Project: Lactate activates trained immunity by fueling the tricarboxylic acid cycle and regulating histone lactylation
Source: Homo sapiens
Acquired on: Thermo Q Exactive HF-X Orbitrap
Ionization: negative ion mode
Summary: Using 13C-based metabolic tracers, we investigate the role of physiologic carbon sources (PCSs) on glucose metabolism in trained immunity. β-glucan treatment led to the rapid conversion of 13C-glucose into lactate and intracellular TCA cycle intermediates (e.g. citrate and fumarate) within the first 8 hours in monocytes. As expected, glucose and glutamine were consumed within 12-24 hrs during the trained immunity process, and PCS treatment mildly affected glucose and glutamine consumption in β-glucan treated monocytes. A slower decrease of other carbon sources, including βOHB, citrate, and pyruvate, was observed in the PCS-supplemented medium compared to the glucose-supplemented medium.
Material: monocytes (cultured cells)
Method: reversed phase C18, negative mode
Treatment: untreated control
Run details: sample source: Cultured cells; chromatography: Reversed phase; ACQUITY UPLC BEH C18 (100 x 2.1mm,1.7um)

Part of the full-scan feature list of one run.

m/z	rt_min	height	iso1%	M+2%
110.976	6.51	4.3e4	-	-
108.997	6.52	4.8e4	-	-
134.048	6.52	2.5e4	-	-
103.040	6.52	1.6e4	-	-
94.981	6.53	3.4e4	-	-
140.986	6.53	1.1e4	-	-
85.030	6.54	7.6e3	-	-
119.035	6.54	3.7e4	-	-
73.030	6.54	5.3e3	-	-
129.976	6.55	5.1e4	-	-
112.052	6.56	1.4e5	-	-
122.025	6.56	5.4e4	-	-
145.051	6.56	1.4e4	-	-
151.062	6.56	7.3e3	-	-
110.976	6.57	4.7e4	-	-
127.015	6.57	3.3e4	-	-
116.036	6.57	3.0e4	-	-
111.020	6.57	6.1e4	-	-
88.041	6.57	5.1e4	-	-
129.976	6.57	4.9e4	-	-
130.088	6.57	4.2e4	-	-
101.025	6.57	3.2e4	-	-
121.030	6.57	2.8e4	-	-
142.051	6.57	2.7e4	-	-
138.988	6.58	5.0e4	-	-
94.981	6.58	3.5e4	-	-
119.035	6.58	3.4e4	-	-
140.986	6.58	1.2e4	-	-
133.015	6.58	6.0e3	-	-
128.036	6.59	2.8e4	-	-
104.954	6.59	2.4e4	-	-
118.041	6.59	1.0e4	11	-
115.004	6.59	7.4e3	-	-
85.030	6.59	7.0e3	-	-
146.966	6.59	1.2e5	-	-
134.048	6.59	2.6e4	-	-
99.009	6.59	1.1e4	-	-
71.014	6.59	9.4e3	-	-
124.041	6.60	4.3e4	-	-
126.031	6.60	3.2e4	-	-
